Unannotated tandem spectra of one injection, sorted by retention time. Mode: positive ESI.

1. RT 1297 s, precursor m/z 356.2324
300.144, int 10000
180.086, int 6333
192.058, int 3367
338.265, int 1192
177.071, int 870
339.294, int 854
328.225, int 810
164.069, int 694
193.058, int 633
283.116, int 407
341.139, int 380
299.171, int 365
267.945, int 232
296.241, int 170

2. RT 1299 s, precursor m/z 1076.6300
835.467, int 10000
834.484, int 5269
550.363, int 1770
551.305, int 1289
1059.583, int 1056
833.591, int 922
549.303, int 905
265.147, int 670
1058.777, int 444
266.127, int 404
985.515, int 359
500.349, int 174
951.366, int 161
1041.583, int 159

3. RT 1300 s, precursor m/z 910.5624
781.372, int 10000
650.544, int 9922
837.492, int 6616
725.325, int 6113
819.495, int 4382
875.572, int 2673
763.439, int 2651
509.166, int 1895
892.581, int 1864
649.630, int 1761
282.929, int 1597
893.522, int 1365
321.089, int 1271
780.591, int 862

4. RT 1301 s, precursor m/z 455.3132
399.220, int 10000
385.265, int 1877
233.109, int 1594
303.185, int 504
437.298, int 367

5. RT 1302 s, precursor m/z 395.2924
339.140, int 10000
377.214, int 8133
353.192, int 4531
283.083, int 2840
367.201, int 2512
297.154, int 1756
241.063, int 1227
359.244, int 919
227.095, int 838
349.251, int 648
335.233, int 634
325.211, int 612
378.307, int 603
351.208, int 462

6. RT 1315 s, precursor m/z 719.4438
544.249, int 10000
488.204, int 1998
600.329, int 1968
534.156, int 1947
516.195, int 1232
656.380, int 898
478.117, int 517
590.256, int 443
544.929, int 332
368.085, int 316
366.218, int 306
638.406, int 271
689.344, int 262
572.221, int 260

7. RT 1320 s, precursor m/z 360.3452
304.264, int 10000
342.265, int 7883
312.324, int 3837
122.001, int 2415
343.198, int 1861
298.263, int 795
324.268, int 553
305.138, int 493
234.176, int 398
316.291, int 385
270.280, int 367
314.248, int 338
313.360, int 311
325.301, int 300

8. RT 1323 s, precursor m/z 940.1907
566.110, int 10000
584.108, int 1266
923.036, int 1085
339.947, int 793
566.748, int 405
538.119, int 197
548.094, int 114

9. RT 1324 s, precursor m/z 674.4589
545.230, int 10000
489.201, int 3464
601.254, int 1816
656.284, int 1025
657.359, int 796
433.104, int 555
527.277, int 536
583.391, int 399
183.989, int 313
644.677, int 206
639.274, int 189
546.158, int 163
576.398, int 132
533.473, int 114

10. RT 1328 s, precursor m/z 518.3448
500.364, int 10000
501.251, int 7837
459.220, int 5234
462.267, int 4321
445.222, int 3784
483.358, int 3203
262.251, int 2820
472.282, int 2245
461.255, int 2238
392.136, int 1573
499.473, int 1212
378.272, int 1188
389.206, int 1149
488.492, int 1085

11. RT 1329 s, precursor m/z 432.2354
415.198, int 10000
414.246, int 7548
361.201, int 5932
329.210, int 3965
376.238, int 3396
330.274, int 3214
315.175, int 3074
362.218, int 2736
273.147, int 2296
316.178, int 2129
171.155, int 2073
385.341, int 1851
320.917, int 1789
322.950, int 1423

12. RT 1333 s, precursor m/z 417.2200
361.126, int 10000
389.198, int 7993
129.019, int 4392
399.200, int 2216
311.098, int 746
347.071, int 731
297.074, int 725
375.138, int 607
417.216, int 582
323.103, int 398
129.997, int 380
305.056, int 306
121.042, int 302
119.032, int 266

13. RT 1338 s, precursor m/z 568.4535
358.194, int 10000
281.107, int 5157
195.065, int 2034
550.405, int 1285
225.035, int 861
551.388, int 729
520.457, int 335
524.412, int 314
340.179, int 285
309.214, int 277
310.152, int 277
359.278, int 200
149.051, int 197
167.107, int 172

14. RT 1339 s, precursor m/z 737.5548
719.556, int 10000
720.541, int 6018
263.198, int 5309
639.545, int 4845
707.395, int 3839
677.454, int 2752
495.301, int 2421
552.550, int 2296
397.141, int 2025
184.082, int 1996
701.417, int 1824
562.361, int 1471
596.427, int 1432
663.374, int 1410

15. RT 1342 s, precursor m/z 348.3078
151.040, int 10000
331.224, int 6206
330.210, int 5752
152.054, int 4922
286.236, int 3140
133.012, int 2340
278.178, int 2186
292.187, int 1381
313.257, int 1027
277.243, int 997
260.159, int 897
312.388, int 658
302.254, int 654
134.076, int 569

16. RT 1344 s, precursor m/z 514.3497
441.281, int 10000
497.335, int 3784
270.250, int 1760
496.482, int 1642
443.320, int 1348
458.302, int 767
399.364, int 767
385.154, int 665
444.336, int 659
495.548, int 502
271.294, int 452
288.263, int 441
227.187, int 409
440.449, int 383

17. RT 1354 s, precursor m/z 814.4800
629.589, int 10000
797.562, int 3916
549.351, int 2678
796.762, int 1381
184.042, int 514
628.587, int 511
573.342, int 370
627.555, int 328
796.009, int 217
814.484, int 203
673.657, int 191
699.366, int 183
778.569, int 173
207.993, int 158

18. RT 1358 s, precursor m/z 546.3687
529.344, int 10000
528.345, int 1565
249.037, int 1448
487.266, int 807
177.020, int 468
511.364, int 419
184.037, int 388
529.986, int 380
490.389, int 277
486.305, int 246
403.262, int 224
527.489, int 190
278.027, int 168
510.437, int 163

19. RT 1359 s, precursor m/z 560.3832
543.347, int 10000
542.354, int 6006
501.279, int 3254
417.166, int 1956
419.216, int 1830
504.268, int 1797
343.248, int 1198
490.453, int 1057
300.144, int 995
299.312, int 908
316.309, int 864
525.403, int 839
243.175, int 807
487.352, int 764

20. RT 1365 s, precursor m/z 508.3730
508.370, int 10000
254.188, int 1987
490.327, int 1686
367.263, int 1449
240.043, int 1231
452.272, int 1177
480.379, int 684
180.968, int 630
451.265, int 620
104.062, int 362
183.997, int 344
489.362, int 337
491.318, int 271
288.234, int 244

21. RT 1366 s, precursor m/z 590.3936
573.391, int 10000
132.064, int 1930
177.081, int 1791
572.391, int 669
447.325, int 482
380.213, int 383
530.397, int 373
534.365, int 316
555.269, int 300
560.400, int 276
291.222, int 200
449.418, int 170
132.901, int 164
517.410, int 138

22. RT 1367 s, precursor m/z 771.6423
754.540, int 10000
753.487, int 3152
183.989, int 1464
630.537, int 991
673.517, int 882
459.234, int 777
711.530, int 644
433.300, int 603
586.452, int 593
755.376, int 579
736.467, int 569
194.937, int 504
735.480, int 443
599.491, int 436

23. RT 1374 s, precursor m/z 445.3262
345.219, int 10000
445.327, int 4070
427.254, int 1895
389.200, int 1322
415.299, int 1195
346.194, int 618
429.098, int 488
428.330, int 232
288.248, int 214
333.167, int 135
385.334, int 118
244.051, int 103
409.320, int 102

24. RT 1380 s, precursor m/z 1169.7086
1151.766, int 10000
698.700, int 2300
860.665, int 2174
518.543, int 1467
536.559, int 1379
878.547, int 1217
716.605, int 1080
1125.596, int 596
857.723, int 578
1126.322, int 511
1152.826, int 459
867.853, int 403
1069.891, int 381
1082.705, int 376

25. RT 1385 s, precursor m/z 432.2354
343.989, int 10000
415.202, int 6987
414.242, int 5859
171.084, int 4373
376.201, int 3826
343.011, int 3521
172.090, int 2649
342.013, int 2183
361.229, int 1830
386.315, int 1711
317.187, int 1575
375.183, int 1473
320.880, int 1455
143.032, int 1340

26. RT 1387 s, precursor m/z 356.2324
300.148, int 10000
180.055, int 6016
192.030, int 3291
338.246, int 3169
310.233, int 2236
328.217, int 1506
299.140, int 714
177.042, int 659
164.070, int 622
193.062, int 542
339.165, int 343
131.986, int 288
90.055, int 256
254.171, int 253

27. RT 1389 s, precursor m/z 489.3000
453.289, int 10000
451.300, int 9106
433.224, int 4478
400.978, int 2937
471.333, int 2817
415.231, int 1187
472.314, int 899
401.982, int 590
377.164, int 440
446.218, int 403
419.146, int 374
461.335, int 345
443.376, int 336
480.074, int 313

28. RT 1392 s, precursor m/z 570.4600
570.466, int 10000
360.215, int 3840
359.206, int 3411
282.122, int 2312
283.133, int 1508
358.187, int 1483
552.410, int 1434
281.118, int 1429
195.062, int 1332
196.154, int 1205
553.401, int 1139
514.320, int 668
311.193, int 515
197.081, int 474

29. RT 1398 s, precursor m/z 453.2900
367.244, int 10000
383.201, int 7148
415.300, int 5218
353.188, int 4622
382.196, int 3721
416.291, int 3489
397.245, int 3193
435.307, int 2369
352.193, int 2011
341.182, int 1605
434.310, int 992
195.080, int 914
381.192, int 854
417.306, int 823

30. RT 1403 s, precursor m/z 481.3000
381.177, int 10000
481.304, int 4802
425.243, int 3530
463.307, int 3228
445.316, int 2080
451.286, int 1436
340.278, int 627
462.449, int 393
382.107, int 388
464.349, int 381
369.196, int 356
435.378, int 352
407.224, int 288
244.203, int 273

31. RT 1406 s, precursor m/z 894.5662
709.284, int 10000
765.342, int 8223
653.229, int 4106
747.394, int 2418
691.331, int 1050
803.444, int 759
859.507, int 714
597.189, int 701
821.312, int 696
543.281, int 565
709.976, int 410
765.994, int 367
635.197, int 256
599.340, int 237

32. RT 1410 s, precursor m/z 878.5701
749.360, int 10000
693.289, int 3982
731.415, int 3323
805.365, int 1376
787.497, int 1129
637.247, int 991
527.281, int 959
843.567, int 952
675.354, int 616
860.543, int 500
583.396, int 361
861.665, int 341
619.482, int 322
750.060, int 276

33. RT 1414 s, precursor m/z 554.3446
537.309, int 10000
344.169, int 2476
536.403, int 1254
295.159, int 1003
413.258, int 466
498.349, int 354
304.252, int 263
538.029, int 256
270.216, int 248
211.086, int 234
267.109, int 223
326.145, int 217
372.255, int 173
510.472, int 152

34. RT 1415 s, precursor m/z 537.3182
269.067, int 10000
520.213, int 4055
519.359, int 2690
191.066, int 2291
518.501, int 1915
289.155, int 1467
270.111, int 1284
439.227, int 1237
209.058, int 825
504.101, int 781
521.118, int 565
277.153, int 518
501.373, int 462
481.190, int 450

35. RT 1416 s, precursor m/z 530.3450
457.120, int 10000
513.298, int 6719
401.145, int 6362
389.299, int 3606
512.525, int 2617
474.348, int 704
333.389, int 674
511.448, int 621
457.829, int 555
513.906, int 438
471.371, int 367
332.305, int 352
271.243, int 305
270.237, int 288

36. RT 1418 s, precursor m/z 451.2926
451.287, int 10000
415.299, int 9985
381.184, int 9019
351.180, int 7769
433.296, int 4915
395.232, int 4331
296.296, int 1823
421.275, int 1646
416.304, int 1581
295.282, int 1008
434.288, int 1007
382.209, int 999
294.282, int 968
413.291, int 944

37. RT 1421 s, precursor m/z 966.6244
837.497, int 10000
893.522, int 9185
875.544, int 4485
819.495, int 3315
931.581, int 2487
949.599, int 1207
599.457, int 228
948.590, int 219
671.392, int 180
699.462, int 174
894.452, int 145
836.287, int 141

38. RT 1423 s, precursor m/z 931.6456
466.287, int 10000
671.555, int 1713
448.298, int 562
713.498, int 416
913.567, int 396
655.444, int 395
599.358, int 351
875.573, int 347
286.880, int 316
914.521, int 290
233.128, int 271
312.305, int 268
283.006, int 248
219.180, int 232

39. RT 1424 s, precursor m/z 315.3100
297.258, int 10000
296.261, int 7281
254.231, int 279
118.055, int 180
259.029, int 131
255.205, int 117

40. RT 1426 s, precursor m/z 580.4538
265.101, int 10000
321.149, int 3567
524.406, int 1298
525.207, int 1173
237.114, int 766
562.424, int 679
506.362, int 670
304.240, int 665
221.067, int 629
398.254, int 602
270.234, int 523
342.154, int 260
286.222, int 252
266.153, int 237

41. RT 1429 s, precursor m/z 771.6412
753.487, int 10000
754.515, int 6606
459.288, int 4355
184.024, int 4246
433.292, int 4087
461.317, int 1962
630.598, int 1958
673.589, int 1627
735.556, int 1602
460.290, int 1407
637.496, int 1377
432.253, int 1353
244.087, int 1344
599.618, int 1052

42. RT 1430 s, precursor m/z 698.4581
625.338, int 10000
681.410, int 6372
680.504, int 1962
518.485, int 1669
663.359, int 1400
607.386, int 1172
569.231, int 817
536.496, int 750
600.597, int 540
638.504, int 471
668.476, int 435
624.428, int 392
682.186, int 310
626.008, int 309

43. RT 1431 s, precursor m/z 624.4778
337.168, int 10000
624.479, int 3501
281.091, int 2737
414.227, int 1064
338.160, int 1038
606.415, int 473
237.059, int 447
332.281, int 427
140.977, int 387
293.116, int 257
339.263, int 255
314.337, int 241
340.251, int 204
282.093, int 189

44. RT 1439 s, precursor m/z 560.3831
542.355, int 10000
543.323, int 6426
504.300, int 2834
419.374, int 1635
177.041, int 1233
417.189, int 1125
284.258, int 993
524.407, int 942
471.361, int 862
525.409, int 810
316.292, int 720
304.193, int 656
430.414, int 564
516.465, int 507

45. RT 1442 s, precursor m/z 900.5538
882.597, int 10000
864.695, int 1676
883.743, int 1235
771.655, int 1183
841.642, int 869
715.647, int 766
844.521, int 665
639.547, int 609
865.562, int 594
782.499, int 588
640.651, int 561
854.507, int 502
797.279, int 484
688.547, int 480

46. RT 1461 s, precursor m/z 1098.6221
833.456, int 10000
857.457, int 3755
549.307, int 3484
289.111, int 1470
909.445, int 1136
1081.597, int 925
983.522, int 843
573.325, int 756
793.421, int 744
777.386, int 449
965.593, int 419
741.414, int 404
609.342, int 316
493.298, int 269

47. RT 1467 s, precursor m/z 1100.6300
835.462, int 10000
834.478, int 4514
859.478, int 3555
550.343, int 2434
1083.492, int 1746
858.517, int 1704
551.353, int 1428
833.462, int 1407
549.335, int 1396
985.582, int 1101
911.535, int 1091
289.141, int 1036
574.337, int 704
795.530, int 704

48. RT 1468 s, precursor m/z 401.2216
345.117, int 10000
383.243, int 701
365.229, int 160
289.081, int 159
219.009, int 153
382.282, int 113

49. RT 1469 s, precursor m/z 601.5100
314.229, int 10000
313.225, int 5972
315.234, int 5923
270.168, int 745
269.166, int 526
271.180, int 422
204.097, int 384
203.112, int 358
583.434, int 317
545.427, int 306
344.221, int 247
368.240, int 201
345.276, int 199
584.396, int 179

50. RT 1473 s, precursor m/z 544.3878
526.366, int 10000
488.291, int 5332
184.002, int 4211
527.328, int 3535
485.291, int 1863
509.400, int 1700
332.302, int 1614
457.323, int 1181
535.491, int 1122
414.394, int 1087
525.498, int 1002
304.294, int 918
270.230, int 855
257.190, int 843

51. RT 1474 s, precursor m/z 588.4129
132.058, int 10000
571.352, int 3523
570.434, int 2300
532.356, int 1270
392.272, int 559
553.328, int 507
544.504, int 439
552.430, int 431
425.455, int 263
476.345, int 248
447.469, int 236
542.342, int 218
288.312, int 191
298.286, int 188

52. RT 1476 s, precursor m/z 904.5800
886.614, int 10000
286.979, int 5264
887.652, int 2837
844.581, int 1849
868.627, int 1820
644.588, int 1467
287.963, int 1273
848.569, int 790
648.139, int 787
875.643, int 736
620.502, int 724
640.542, int 518
853.948, int 450
708.580, int 426

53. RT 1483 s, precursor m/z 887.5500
627.539, int 10000
626.564, int 2273
869.573, int 2267
625.545, int 1140
870.591, int 381
283.069, int 281
851.562, int 278
370.276, int 263
852.601, int 254
341.342, int 243
369.325, int 230
858.530, int 174
628.469, int 170
183.993, int 166

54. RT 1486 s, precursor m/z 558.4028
102.127, int 10000
270.278, int 4185
298.172, int 2808
304.283, int 2029
417.297, int 1965
297.168, int 1917
299.174, int 1719
271.281, int 1469
271.188, int 1320
288.289, int 1190
283.262, int 798
387.181, int 714
133.085, int 701
299.222, int 680

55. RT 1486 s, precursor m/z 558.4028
540.401, int 10000
417.308, int 7544
502.285, int 5498
522.362, int 5225
541.426, int 4583
299.203, int 4189
469.270, int 4172
304.254, int 3447
298.162, int 3181
270.211, int 3159
271.246, int 3035
485.386, int 2458
549.394, int 2369
297.150, int 1809

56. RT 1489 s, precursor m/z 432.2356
311.288, int 10000
415.201, int 6777
414.314, int 1797
376.223, int 841
413.395, int 695
299.273, int 582
320.921, int 495
322.950, int 374
375.284, int 340
361.269, int 325
386.305, int 298
344.084, int 280
298.278, int 267
397.193, int 258

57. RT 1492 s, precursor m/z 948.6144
931.691, int 10000
819.469, int 1233
763.409, int 1115
930.660, int 1071
707.293, int 626
688.521, int 554
801.475, int 529
385.379, int 518
913.658, int 405
341.365, int 403
875.559, int 339
679.448, int 275
745.269, int 234
857.575, int 222

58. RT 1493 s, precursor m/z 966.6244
841.510, int 10000
897.562, int 8813
819.558, int 8755
837.446, int 7441
931.586, int 6357
781.387, int 5933
763.397, int 4993
803.537, int 4468
785.470, int 4302
875.519, int 4299
859.524, int 3718
545.240, int 3096
639.378, int 2986
259.100, int 2517

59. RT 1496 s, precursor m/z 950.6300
933.740, int 10000
821.485, int 5469
932.638, int 3970
765.424, int 3704
915.661, int 2773
890.655, int 2561
690.455, int 1843
803.497, int 1815
475.392, int 1577
859.586, int 1538
897.635, int 1204
476.338, int 1167
764.553, int 942
417.407, int 908

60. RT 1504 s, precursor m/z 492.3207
475.287, int 10000
436.251, int 8164
474.351, int 5112
435.264, int 2676
270.306, int 999
338.300, int 811
380.179, int 415
434.328, int 329
324.224, int 326
379.172, int 297
457.209, int 279
419.273, int 278
249.141, int 260
456.343, int 257

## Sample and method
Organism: Homo sapiens
Mass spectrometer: LTQ Orbitrap Velos
Preparation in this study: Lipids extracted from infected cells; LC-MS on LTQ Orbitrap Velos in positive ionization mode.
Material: cells
Time: 0 h post-infection
Dose: MOI 5
Strain: 2B4
Treatment: icSARS-CoV delta ORF6 mutant infection
Method: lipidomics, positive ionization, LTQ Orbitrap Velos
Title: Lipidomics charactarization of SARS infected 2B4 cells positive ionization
